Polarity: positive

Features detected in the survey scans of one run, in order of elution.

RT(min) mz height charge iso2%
7.68 319.195 1.9e4 1 -
7.68 756.546 1.8e4 1 -
7.68 465.235 1.3e4 1 -
7.68 834.594 8.1e3 - -
7.68 754.537 8.0e3 1 -
7.68 603.533 6.7e3 1 -
7.68 344.240 5.6e3 1 -
7.68 175.148 5.6e3 - -
7.68 639.389 5.3e3 1 -
7.68 161.132 5.1e3 - -
7.68 189.165 4.7e3 - -
7.68 848.538 4.7e3 1 -
7.68 816.585 4.3e3 1 -
7.68 163.150 3.7e3 - -
7.69 325.212 2.0e4 1 -
7.69 443.253 2.0e4 - -
7.69 850.551 1.6e4 1 -
7.69 766.566 1.5e4 1 -
7.69 804.547 1.2e4 1 -
7.69 833.646 1.1e4 - -
7.69 614.458 9.2e3 - -
7.69 782.851 8.2e3 - -
7.69 796.585 7.3e3 - -
7.69 582.367 6.5e3 - -
7.69 812.604 6.1e3 - -
7.69 728.565 5.7e3 - -
7.69 876.571 5.6e3 1 -
7.69 824.538 5.1e3 - -
7.69 723.493 5.1e3 - -
7.69 360.218 4.8e3 - -
7.69 790.561 4.3e3 - -
7.69 362.241 4.3e3 - -
7.69 836.612 4.0e3 1 -
7.69 193.159 4.0e3 - -
7.69 707.374 3.8e3 - -
7.69 371.366 1.8e4 1 -
7.69 335.165 1.3e4 1 -
7.69 393.199 6.6e3 1 -
7.69 752.537 6.1e3 - -
7.69 218.151 4.3e3 - -
7.69 588.441 4.2e3 - -
7.70 265.250 5.8e3 - -
7.70 713.442 5.0e3 - -
7.70 577.518 4.8e3 1 -
7.70 578.413 4.0e3 - -
7.71 626.400 5.5e3 - -
7.71 547.473 4.2e3 - -
7.72 400.303 5.1e3 - -
7.72 357.297 4.1e3 - -
7.72 407.316 4.0e3 - -
7.72 573.491 4.1e3 1 -
7.72 429.302 3.8e3 - -
7.73 415.235 4.7e3 - -
7.73 343.788 4.4e3 - -
7.73 353.263 6.0e3 - -
7.73 218.148 3.7e3 - -
7.74 485.361 6.1e3 - -
7.74 732.548 5.3e3 - -
7.75 460.270 4.6e3 - -
7.76 614.479 4.4e3 - -
7.77 279.092 2.7e4 1 -
7.77 709.492 5.4e3 1 -
7.77 583.322 4.9e3 - -
7.78 111.092 4.2e3 - -
7.78 510.355 1.5e4 1 -
7.78 560.412 4.2e3 - -
7.79 538.484 9.8e3 1 -
7.79 281.212 4.9e3 - -
7.79 471.331 4.7e3 - -
7.79 210.128 1.3e4 1 -
7.79 623.314 1.2e4 - -
7.79 534.388 3.9e3 - -
7.80 574.384 1.3e4 1 -
7.80 236.070 4.1e3 - -
7.80 552.401 2.6e4 1 -
7.80 104.107 9.0e3 - -
7.81 613.478 8.5e3 - -
7.81 331.262 3.9e3 - -
7.81 99.513 1.4e4 - -
7.82 265.253 1.7e4 1 -
7.82 217.107 8.5e3 - -
7.82 100.511 6.3e3 - -
7.82 236.073 5.1e3 - -
7.82 441.250 5.0e3 1 -
7.82 484.471 3.7e3 - -
7.82 357.299 2.3e4 - -
7.82 379.282 1.9e4 1 -
7.82 536.370 1.6e4 - -
7.82 489.360 9.2e3 1 -
7.83 558.351 7.6e3 - -
7.83 624.317 3.7e3 - -
7.83 197.173 2.4e4 - -
7.84 220.026 4.1e3 - -
7.84 91.009 3.8e3 - -
7.84 578.415 1.6e4 1 -
7.84 363.181 1.6e4 1 40
7.84 351.226 7.7e3 - -
7.84 600.399 7.4e3 1 -
7.85 812.602 5.6e3 - -
7.85 796.583 4.0e3 - -
7.85 494.315 9.5e3 1 -
7.85 538.342 8.1e3 - -
7.85 69.995 4.6e3 - -
7.86 732.548 4.9e3 - -
7.87 371.102 1.2e4 1 -
7.87 355.070 1.0e4 1 -
7.87 337.104 5.6e3 1 -
7.87 626.390 4.9e3 - -
7.87 868.544 4.8e3 - -
7.87 387.302 4.8e3 1 -
7.87 575.102 4.2e3 1 43
7.87 248.059 3.8e3 - -
7.88 279.092 2.8e4 - -
7.88 98.962 2.1e4 - -
7.88 91.506 1.8e4 - -
7.88 140.999 1.5e4 - -
7.88 165.990 1.2e4 - -
7.88 217.104 1.0e4 - -
7.88 230.141 4.5e3 - -
7.88 460.266 4.4e3 - -
7.88 334.312 4.3e3 - -
7.88 614.477 4.1e3 - -
7.89 145.955 4.5e3 - -
7.89 645.295 3.8e3 - -
7.89 100.957 8.5e3 - -
7.89 613.479 7.2e3 1 -
7.89 282.277 4.0e3 - -
7.90 705.582 1.4e4 - -
7.90 445.335 5.2e3 - -
7.91 362.241 4.3e3 - -
7.91 587.464 7.1e3 - -
7.91 280.098 5.6e3 - -
7.92 516.386 6.8e3 - -
7.92 560.413 5.3e3 - -
7.92 400.307 4.5e3 - -
7.92 218.151 3.8e3 - -
7.93 384.310 4.8e3 - -
7.93 813.675 4.4e3 1 -
7.93 328.322 4.2e3 - -
7.94 428.334 1.1e4 - -
7.94 143.959 1.0e4 - -
7.94 472.361 1.1e4 1 -
7.94 217.107 1.1e4 - -
7.94 186.981 6.3e3 - -
7.94 111.021 5.4e3 - -
7.94 796.594 4.0e3 - -
7.95 261.130 9.5e3 - -
7.95 247.170 5.1e3 - -
7.95 667.562 7.3e3 1 -
7.96 538.333 2.0e4 1 -
7.96 361.235 1.9e4 - -
7.96 184.986 1.7e4 - -
7.96 834.597 4.8e3 - -
7.96 190.107 4.0e3 - -
7.97 111.091 5.7e3 - -
7.97 604.438 4.7e3 - -
7.97 893.554 3.9e3 1 -
7.98 517.344 1.5e4 - -
7.98 626.401 4.7e3 1 -
7.98 489.360 9.6e3 - -
7.99 261.133 8.9e3 - -
7.99 824.539 3.8e3 - -
7.99 473.298 3.7e3 - -
8.00 163.098 4.7e3 - -
8.00 230.141 4.2e3 - -
8.00 745.598 3.7e3 - -
8.00 333.280 1.6e4 1 -
8.01 284.292 2.3e4 - -
8.01 332.330 1.7e4 - -
8.01 241.883 1.0e4 - -
8.01 167.989 8.4e3 - -
8.01 377.243 1.1e4 1 -
8.01 564.339 8.8e3 - -
8.01 389.197 6.9e3 1 -
8.01 218.151 4.0e3 - -
8.01 466.535 3.9e3 1 -
8.02 581.369 1.9e4 - -
8.02 496.374 1.3e4 1 -
8.02 744.578 9.4e3 - -
8.02 518.356 8.1e3 - -
8.02 789.625 5.7e3 - -
8.02 422.301 9.8e3 1 -
8.02 406.539 6.2e3 - -
8.02 360.323 4.1e3 - -
8.03 788.610 1.6e4 - -
8.03 460.271 4.7e3 1 -
8.03 321.315 4.3e3 - -
8.04 676.544 1.4e4 1 -
8.04 229.142 1.0e4 - -
8.04 384.309 4.8e3 - -
8.04 735.569 4.0e3 - -
8.04 538.422 1.3e4 1 -
8.04 560.406 1.1e4 1 -
8.04 661.536 7.0e3 1 -
8.04 247.167 5.2e3 - -
8.04 362.235 3.9e3 - -
8.05 217.104 9.6e3 - -
8.06 746.599 1.6e4 1 16
8.06 734.566 1.2e4 - -
8.06 752.538 6.4e3 - -
